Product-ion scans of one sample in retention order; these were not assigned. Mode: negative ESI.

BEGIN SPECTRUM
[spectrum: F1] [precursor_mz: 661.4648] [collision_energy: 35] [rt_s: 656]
Peak m/z & I(rel) \\
140.0115 & 4 \\
227.2014 & 100 \\
228.2048 & 20 \\
253.2171 & 28 \\
254.2204 & 20 \\
255.2328 & 26 \\
661.4642 & 13 \\
END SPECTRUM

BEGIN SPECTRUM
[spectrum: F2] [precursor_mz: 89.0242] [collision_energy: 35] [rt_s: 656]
Peak m/z & I(rel) \\
53.9449 & 15 \\
65.2476 & 15 \\
78.5487 & 16 \\
83.6415 & 16 \\
83.9132 & 20 \\
89.0240 & 100 \\
END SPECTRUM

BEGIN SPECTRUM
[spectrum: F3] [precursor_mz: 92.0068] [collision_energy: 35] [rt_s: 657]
Peak m/z & I(rel) \\
53.6944 & 90 \\
61.4972 & 92 \\
75.0936 & 100 \\
81.3881 & 95 \\
89.2568 & 92 \\
END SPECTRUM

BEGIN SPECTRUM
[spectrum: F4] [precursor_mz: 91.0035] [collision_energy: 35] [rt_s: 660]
Peak m/z & I(rel) \\
52.8656 & 84 \\
53.9686 & 100 \\
58.8042 & 92 \\
85.5043 & 89 \\
END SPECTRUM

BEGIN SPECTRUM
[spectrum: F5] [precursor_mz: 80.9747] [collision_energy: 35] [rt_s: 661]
Peak m/z & I(rel) \\
54.5123 & 90 \\
69.3805 & 91 \\
71.7270 & 100 \\
72.1966 & 91 \\
END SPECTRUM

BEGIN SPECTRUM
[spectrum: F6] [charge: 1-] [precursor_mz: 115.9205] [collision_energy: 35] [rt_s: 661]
Peak m/z & I(rel) \\
67.0131 & 4 \\
88.0006 & 4 \\
99.9255 & 100 \\
115.9203 & 68 \\
END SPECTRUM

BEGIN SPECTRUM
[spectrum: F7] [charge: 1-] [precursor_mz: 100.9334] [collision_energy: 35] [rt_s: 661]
Peak m/z & I(rel) \\
50.6997 & 96 \\
55.7326 & 91 \\
56.8163 & 96 \\
61.4677 & 94 \\
73.2040 & 95 \\
76.7854 & 100 \\
89.4688 & 99 \\
END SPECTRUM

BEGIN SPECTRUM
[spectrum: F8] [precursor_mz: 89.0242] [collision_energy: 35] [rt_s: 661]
Peak m/z & I(rel) \\
58.0592 & 16 \\
62.0564 & 16 \\
77.9506 & 18 \\
89.0240 & 100 \\
END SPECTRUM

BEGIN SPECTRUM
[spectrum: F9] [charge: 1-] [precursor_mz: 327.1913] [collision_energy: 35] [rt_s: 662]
Peak m/z & I(rel) \\
119.0499 & 3 \\
171.9999 & 4 \\
183.0119 & 22 \\
184.0153 & 28 \\
185.0077 & 100 \\
185.0166 & 16 \\
186.0150 & 3 \\
199.0232 & 4 \\
242.9859 & 4 \\
END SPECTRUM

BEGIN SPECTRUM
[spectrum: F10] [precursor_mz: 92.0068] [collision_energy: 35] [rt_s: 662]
Peak m/z & I(rel) \\
56.9215 & 99 \\
69.3697 & 100 \\
83.5407 & 87 \\
END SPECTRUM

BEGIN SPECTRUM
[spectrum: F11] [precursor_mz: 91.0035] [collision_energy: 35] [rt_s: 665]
Peak m/z & I(rel) \\
59.9371 & 100 \\
61.7968 & 98 \\
63.8501 & 85 \\
67.1081 & 87 \\
74.1969 & 94 \\
END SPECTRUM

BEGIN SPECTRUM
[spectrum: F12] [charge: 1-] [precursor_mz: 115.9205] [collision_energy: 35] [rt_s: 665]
Peak m/z & I(rel) \\
54.6380 & 4 \\
63.3627 & 4 \\
72.2111 & 4 \\
99.9255 & 100 \\
115.9204 & 73 \\
END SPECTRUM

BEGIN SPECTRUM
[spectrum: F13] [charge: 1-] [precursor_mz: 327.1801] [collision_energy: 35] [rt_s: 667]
Peak m/z & I(rel) \\
172.0000 & 2 \\
183.0119 & 12 \\
184.0153 & 16 \\
185.0077 & 55 \\
185.0166 & 9 \\
186.0151 & 3 \\
242.9861 & 2 \\
327.1812 & 100 \\
END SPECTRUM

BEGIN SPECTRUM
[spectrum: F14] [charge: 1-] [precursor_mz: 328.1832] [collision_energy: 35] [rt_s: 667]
Peak m/z & I(rel) \\
112.9851 & 1 \\
183.0118 & 2 \\
184.0155 & 4 \\
185.0077 & 33 \\
185.0164 & 6 \\
186.0108 & 18 \\
186.0193 & 3 \\
328.1821 & 100 \\
END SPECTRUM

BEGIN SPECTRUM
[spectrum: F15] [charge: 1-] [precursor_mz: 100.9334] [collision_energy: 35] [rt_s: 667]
Peak m/z & I(rel) \\
55.6467 & 91 \\
62.1852 & 89 \\
76.2027 & 100 \\
84.0982 & 90 \\
98.0225 & 89 \\
END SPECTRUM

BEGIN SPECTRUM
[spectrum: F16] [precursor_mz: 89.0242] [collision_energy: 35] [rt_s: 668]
Peak m/z & I(rel) \\
56.3244 & 15 \\
71.8988 & 16 \\
72.7812 & 14 \\
73.6137 & 11 \\
87.2037 & 15 \\
89.0242 & 100 \\
END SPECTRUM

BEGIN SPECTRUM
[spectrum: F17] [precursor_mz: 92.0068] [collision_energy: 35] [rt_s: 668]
Peak m/z & I(rel) \\
51.3165 & 81 \\
56.9320 & 88 \\
58.0059 & 87 \\
59.1025 & 85 \\
59.4968 & 98 \\
66.4936 & 98 \\
68.6917 & 100 \\
83.5516 & 96 \\
END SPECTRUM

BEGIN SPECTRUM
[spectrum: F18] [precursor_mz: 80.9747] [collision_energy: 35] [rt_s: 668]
Peak m/z & I(rel) \\
50.5684 & 87 \\
59.0292 & 90 \\
59.6355 & 86 \\
59.6719 & 84 \\
63.5291 & 100 \\
68.1190 & 92 \\
72.2164 & 79 \\
END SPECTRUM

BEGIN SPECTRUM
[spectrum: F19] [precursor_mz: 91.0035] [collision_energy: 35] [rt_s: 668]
Peak m/z & I(rel) \\
50.8362 & 94 \\
62.6622 & 100 \\
END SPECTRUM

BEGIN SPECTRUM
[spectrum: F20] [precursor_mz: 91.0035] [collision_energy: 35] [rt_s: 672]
Peak m/z & I(rel) \\
51.0801 & 100 \\
52.4149 & 97 \\
55.4958 & 100 \\
56.8585 & 89 \\
57.2096 & 97 \\
62.7733 & 94 \\
72.1888 & 84 \\
80.5743 & 88 \\
END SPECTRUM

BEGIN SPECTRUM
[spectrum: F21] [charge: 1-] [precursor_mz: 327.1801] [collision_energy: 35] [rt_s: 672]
Peak m/z & I(rel) \\
183.0119 & 10 \\
184.0149 & 13 \\
185.0078 & 42 \\
185.0166 & 6 \\
186.0156 & 12 \\
186.0246 & 2 \\
199.0233 & 1 \\
242.9859 & 2 \\
327.1811 & 100 \\
END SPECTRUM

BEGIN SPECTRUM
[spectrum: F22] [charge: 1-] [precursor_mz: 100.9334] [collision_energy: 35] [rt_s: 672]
Peak m/z & I(rel) \\
52.3869 & 97 \\
67.2290 & 100 \\
69.6051 & 82 \\
97.5576 & 82 \\
END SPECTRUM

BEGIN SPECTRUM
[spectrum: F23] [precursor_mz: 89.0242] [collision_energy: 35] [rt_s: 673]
Peak m/z & I(rel) \\
53.3796 & 14 \\
61.6731 & 12 \\
64.9369 & 14 \\
89.0241 & 100 \\
END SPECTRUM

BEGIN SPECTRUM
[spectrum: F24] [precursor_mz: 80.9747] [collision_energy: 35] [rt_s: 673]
Peak m/z & I(rel) \\
53.4245 & 100 \\
54.2365 & 92 \\
55.7619 & 91 \\
END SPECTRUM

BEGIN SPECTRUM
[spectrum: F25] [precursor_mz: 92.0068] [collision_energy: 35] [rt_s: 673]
Peak m/z & I(rel) \\
58.0588 & 100 \\
62.3448 & 90 \\
62.3865 & 81 \\
66.1688 & 91 \\
69.9181 & 85 \\
87.3188 & 84 \\
87.7066 & 86 \\
END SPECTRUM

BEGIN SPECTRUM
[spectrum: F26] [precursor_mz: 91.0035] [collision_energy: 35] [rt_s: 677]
Peak m/z & I(rel) \\
57.3061 & 94 \\
60.4915 & 86 \\
61.4575 & 98 \\
62.7594 & 100 \\
64.6685 & 98 \\
66.4774 & 94 \\
77.2330 & 87 \\
83.3160 & 92 \\
END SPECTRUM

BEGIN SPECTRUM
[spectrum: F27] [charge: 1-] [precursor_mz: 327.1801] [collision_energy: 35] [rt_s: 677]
Peak m/z & I(rel) \\
183.0119 & 10 \\
184.0149 & 12 \\
185.0078 & 41 \\
185.0169 & 6 \\
186.0156 & 12 \\
186.0248 & 2 \\
199.0232 & 1 \\
242.9862 & 5 \\
327.1820 & 100 \\
END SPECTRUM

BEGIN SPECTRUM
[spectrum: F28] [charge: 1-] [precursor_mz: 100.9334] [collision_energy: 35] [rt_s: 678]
Peak m/z & I(rel) \\
51.3096 & 91 \\
65.5241 & 100 \\
84.4728 & 80 \\
END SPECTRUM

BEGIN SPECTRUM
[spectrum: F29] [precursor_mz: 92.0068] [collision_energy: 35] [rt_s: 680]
Peak m/z & I(rel) \\
66.3067 & 87 \\
70.3740 & 76 \\
71.3910 & 100 \\
END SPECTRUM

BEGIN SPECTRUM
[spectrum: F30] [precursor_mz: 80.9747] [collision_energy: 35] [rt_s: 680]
Peak m/z & I(rel) \\
50.1674 & 75 \\
51.3145 & 95 \\
53.7837 & 100 \\
56.1542 & 84 \\
57.1367 & 86 \\
59.8427 & 74 \\
66.8987 & 75 \\
70.4853 & 75 \\
END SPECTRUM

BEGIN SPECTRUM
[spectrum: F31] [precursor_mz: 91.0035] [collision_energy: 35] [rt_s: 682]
Peak m/z & I(rel) \\
52.0637 & 76 \\
52.8867 & 75 \\
79.3272 & 100 \\
81.7008 & 71 \\
86.5328 & 90 \\
END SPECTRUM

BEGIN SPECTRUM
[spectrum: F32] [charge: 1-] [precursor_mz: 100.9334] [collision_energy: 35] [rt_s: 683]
Peak m/z & I(rel) \\
55.3306 & 95 \\
74.1154 & 92 \\
82.4210 & 98 \\
83.3167 & 97 \\
89.3272 & 88 \\
93.6343 & 88 \\
98.7869 & 100 \\
END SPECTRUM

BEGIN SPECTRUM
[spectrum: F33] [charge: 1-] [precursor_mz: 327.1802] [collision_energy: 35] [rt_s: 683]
Peak m/z & I(rel) \\
58.0381 & 1 \\
116.9280 & 2 \\
183.0118 & 11 \\
184.0150 & 15 \\
185.0077 & 47 \\
186.0157 & 7 \\
186.0241 & 2 \\
194.1328 & 2 \\
242.9861 & 10 \\
245.2104 & 2 \\
250.1233 & 2 \\
280.3101 & 2 \\
327.1806 & 100 \\
END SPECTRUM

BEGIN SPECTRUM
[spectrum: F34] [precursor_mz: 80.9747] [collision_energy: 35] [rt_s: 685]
Peak m/z & I(rel) \\
51.2833 & 96 \\
53.6219 & 97 \\
54.4102 & 93 \\
59.9639 & 87 \\
66.3335 & 100 \\
END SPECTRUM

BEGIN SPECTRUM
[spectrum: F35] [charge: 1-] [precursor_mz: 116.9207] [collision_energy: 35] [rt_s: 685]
Peak m/z & I(rel) \\
73.0290 & 5 \\
99.9255 & 100 \\
100.9254 & 6 \\
END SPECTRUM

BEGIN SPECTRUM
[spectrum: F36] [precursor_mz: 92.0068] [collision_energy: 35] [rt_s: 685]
Peak m/z & I(rel) \\
50.2740 & 80 \\
51.3617 & 74 \\
51.5847 & 86 \\
57.6382 & 83 \\
88.9414 & 100 \\
END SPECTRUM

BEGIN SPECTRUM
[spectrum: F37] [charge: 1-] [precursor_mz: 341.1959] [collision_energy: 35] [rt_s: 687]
Peak m/z & I(rel) \\
171.9998 & 3 \\
183.0119 & 14 \\
184.0153 & 17 \\
185.0077 & 52 \\
185.0167 & 10 \\
199.0234 & 2 \\
216.9890 & 9 \\
236.9951 & 7 \\
341.1979 & 100 \\
END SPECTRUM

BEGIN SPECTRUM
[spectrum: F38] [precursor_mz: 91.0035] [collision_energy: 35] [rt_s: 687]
Peak m/z & I(rel) \\
52.8124 & 90 \\
52.9615 & 96 \\
59.9861 & 81 \\
60.1407 & 100 \\
69.7602 & 90 \\
END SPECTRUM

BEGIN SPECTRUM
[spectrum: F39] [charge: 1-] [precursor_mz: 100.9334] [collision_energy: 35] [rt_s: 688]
Peak m/z & I(rel) \\
50.6676 & 93 \\
54.4644 & 92 \\
64.7121 & 100 \\
68.5379 & 81 \\
68.6690 & 85 \\
72.0338 & 92 \\
72.1884 & 99 \\
END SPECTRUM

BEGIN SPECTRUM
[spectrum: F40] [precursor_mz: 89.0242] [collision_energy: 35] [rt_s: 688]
Peak m/z & I(rel) \\
50.1896 & 14 \\
58.8738 & 13 \\
59.4234 & 15 \\
76.3128 & 14 \\
89.0241 & 100 \\
END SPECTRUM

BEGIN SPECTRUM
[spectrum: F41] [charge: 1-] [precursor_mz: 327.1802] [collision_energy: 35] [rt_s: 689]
Peak m/z & I(rel) \\
74.0338 & 2 \\
140.8929 & 2 \\
161.9981 & 3 \\
183.0118 & 15 \\
184.0150 & 14 \\
185.0076 & 44 \\
185.0164 & 6 \\
186.0152 & 9 \\
194.0927 & 3 \\
242.9859 & 21 \\
321.1493 & 2 \\
327.1806 & 100 \\
END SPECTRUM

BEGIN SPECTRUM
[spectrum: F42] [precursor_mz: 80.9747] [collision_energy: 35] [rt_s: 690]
Peak m/z & I(rel) \\
53.4471 & 87 \\
55.7205 & 97 \\
70.3051 & 92 \\
76.9782 & 100 \\
END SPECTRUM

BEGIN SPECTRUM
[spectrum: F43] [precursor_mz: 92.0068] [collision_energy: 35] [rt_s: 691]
Peak m/z & I(rel) \\
51.3458 & 65 \\
58.9847 & 72 \\
59.3921 & 70 \\
66.3710 & 64 \\
66.8371 & 67 \\
67.0491 & 67 \\
70.5079 & 67 \\
76.4019 & 77 \\
80.1955 & 100 \\
90.0534 & 74 \\
END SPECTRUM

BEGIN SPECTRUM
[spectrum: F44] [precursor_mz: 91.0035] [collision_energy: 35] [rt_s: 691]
Peak m/z & I(rel) \\
56.7897 & 100 \\
60.8891 & 93 \\
END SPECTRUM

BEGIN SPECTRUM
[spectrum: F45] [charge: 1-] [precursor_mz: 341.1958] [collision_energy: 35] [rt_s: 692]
Peak m/z & I(rel) \\
183.0117 & 12 \\
184.0152 & 13 \\
185.0077 & 42 \\
185.0165 & 6 \\
199.0234 & 1 \\
216.9894 & 4 \\
236.9956 & 3 \\
341.1968 & 100 \\
END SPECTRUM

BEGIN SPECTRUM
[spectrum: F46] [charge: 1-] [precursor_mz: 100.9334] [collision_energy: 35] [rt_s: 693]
Peak m/z & I(rel) \\
55.2721 & 94 \\
56.6976 & 79 \\
59.4601 & 90 \\
67.7251 & 83 \\
86.9486 & 82 \\
87.7070 & 76 \\
91.6135 & 82 \\
91.6270 & 100 \\
END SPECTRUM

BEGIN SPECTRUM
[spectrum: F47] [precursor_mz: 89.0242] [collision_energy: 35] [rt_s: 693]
Peak m/z & I(rel) \\
50.3136 & 18 \\
65.7804 & 12 \\
85.7952 & 13 \\
89.0242 & 100 \\
END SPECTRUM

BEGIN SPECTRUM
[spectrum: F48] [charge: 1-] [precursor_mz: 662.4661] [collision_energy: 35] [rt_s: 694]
Peak m/z & I(rel) \\
78.9586 & 7 \\
140.0113 & 11 \\
196.0377 & 6 \\
225.1857 & 100 \\
226.1891 & 92 \\
227.1914 & 19 \\
227.2015 & 74 \\
228.2050 & 23 \\
229.2081 & 5 \\
253.2172 & 49 \\
254.2204 & 50 \\
255.2341 & 53 \\
256.2361 & 31 \\
257.2388 & 15 \\
452.2765 & 4 \\
662.4683 & 74 \\
END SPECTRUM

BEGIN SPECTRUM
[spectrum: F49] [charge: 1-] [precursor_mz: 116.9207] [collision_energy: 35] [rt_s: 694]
Peak m/z & I(rel) \\
73.0291 & 3 \\
99.9255 & 100 \\
100.9255 & 7 \\
END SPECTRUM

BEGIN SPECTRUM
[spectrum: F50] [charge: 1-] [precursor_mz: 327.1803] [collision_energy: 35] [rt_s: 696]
Peak m/z & I(rel) \\
60.0648 & 3 \\
61.9881 & 4 \\
92.9951 & 4 \\
108.8840 & 3 \\
110.1249 & 3 \\
121.0734 & 3 \\
126.1577 & 3 \\
130.9821 & 4 \\
141.1157 & 3 \\
157.8297 & 3 \\
168.9301 & 4 \\
183.0118 & 16 \\
184.0150 & 13 \\
185.0076 & 53 \\
185.0164 & 7 \\
186.0151 & 8 \\
242.9861 & 27 \\
263.9354 & 4 \\
327.1808 & 100 \\
END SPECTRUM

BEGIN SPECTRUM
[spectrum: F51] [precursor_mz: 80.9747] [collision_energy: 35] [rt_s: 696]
Peak m/z & I(rel) \\
54.4708 & 83 \\
57.3572 & 85 \\
57.7872 & 86 \\
59.8745 & 79 \\
64.8937 & 87 \\
65.1328 & 100 \\
65.1840 & 78 \\
68.2171 & 74 \\
END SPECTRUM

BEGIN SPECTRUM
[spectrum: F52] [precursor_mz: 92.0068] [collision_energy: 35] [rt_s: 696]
Peak m/z & I(rel) \\
70.2266 & 100 \\
END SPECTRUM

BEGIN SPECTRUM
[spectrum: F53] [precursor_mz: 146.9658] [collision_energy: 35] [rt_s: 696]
Peak m/z & I(rel) \\
61.9881 & 100 \\
END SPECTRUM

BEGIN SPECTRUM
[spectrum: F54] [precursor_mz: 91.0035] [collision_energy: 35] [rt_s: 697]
Peak m/z & I(rel) \\
55.8807 & 89 \\
57.2327 & 87 \\
58.9768 & 99 \\
60.1150 & 92 \\
64.3673 & 86 \\
75.4431 & 91 \\
79.2718 & 100 \\
85.4036 & 95 \\
END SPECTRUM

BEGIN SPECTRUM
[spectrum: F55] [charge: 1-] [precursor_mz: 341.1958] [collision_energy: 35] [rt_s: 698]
Peak m/z & I(rel) \\
183.0118 & 11 \\
184.0150 & 11 \\
185.0078 & 46 \\
185.0167 & 8 \\
186.0156 & 11 \\
186.0242 & 2 \\
199.0235 & 2 \\
216.9891 & 7 \\
236.9960 & 6 \\
341.1985 & 100 \\
END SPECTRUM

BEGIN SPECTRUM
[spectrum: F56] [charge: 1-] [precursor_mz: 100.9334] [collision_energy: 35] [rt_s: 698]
Peak m/z & I(rel) \\
53.7471 & 73 \\
60.3108 & 100 \\
60.7300 & 82 \\
62.6175 & 95 \\
62.6709 & 78 \\
73.3331 & 78 \\
74.5581 & 94 \\
92.6679 & 79 \\
END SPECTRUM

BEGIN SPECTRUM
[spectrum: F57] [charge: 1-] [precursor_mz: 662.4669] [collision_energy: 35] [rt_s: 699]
Peak m/z & I(rel) \\
78.9585 & 8 \\
140.0114 & 8 \\
196.0377 & 6 \\
225.1858 & 100 \\
226.1891 & 91 \\
227.1913 & 25 \\
227.2017 & 64 \\
228.2048 & 18 \\
229.2077 & 7 \\
253.2171 & 33 \\
254.2206 & 35 \\
255.2343 & 40 \\
256.2363 & 35 \\
257.2390 & 13 \\
452.2783 & 4 \\
454.2844 & 4 \\
662.4692 & 68 \\
END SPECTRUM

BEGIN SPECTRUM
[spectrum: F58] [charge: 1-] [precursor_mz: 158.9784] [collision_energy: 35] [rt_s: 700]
Peak m/z & I(rel) \\
68.9955 & 15 \\
86.9933 & 12 \\
102.9884 & 100 \\
112.9848 & 4 \\
117.0040 & 6 \\
130.9833 & 75 \\
END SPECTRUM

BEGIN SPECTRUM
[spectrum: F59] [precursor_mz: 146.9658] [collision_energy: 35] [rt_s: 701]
Peak m/z & I(rel) \\
61.9881 & 100 \\
END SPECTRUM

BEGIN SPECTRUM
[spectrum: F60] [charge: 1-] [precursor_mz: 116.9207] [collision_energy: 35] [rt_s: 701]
Peak m/z & I(rel) \\
73.0292 & 4 \\
99.9255 & 100 \\
100.9257 & 6 \\
END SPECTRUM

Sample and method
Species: Vibrio cholerae
Instrument: Thermo Fusion Orbitrap
Sample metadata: strain: N16961 background; material: bacterial cells; method: rp neg; sample source: Bacterial origin; factor: mutanat
Study: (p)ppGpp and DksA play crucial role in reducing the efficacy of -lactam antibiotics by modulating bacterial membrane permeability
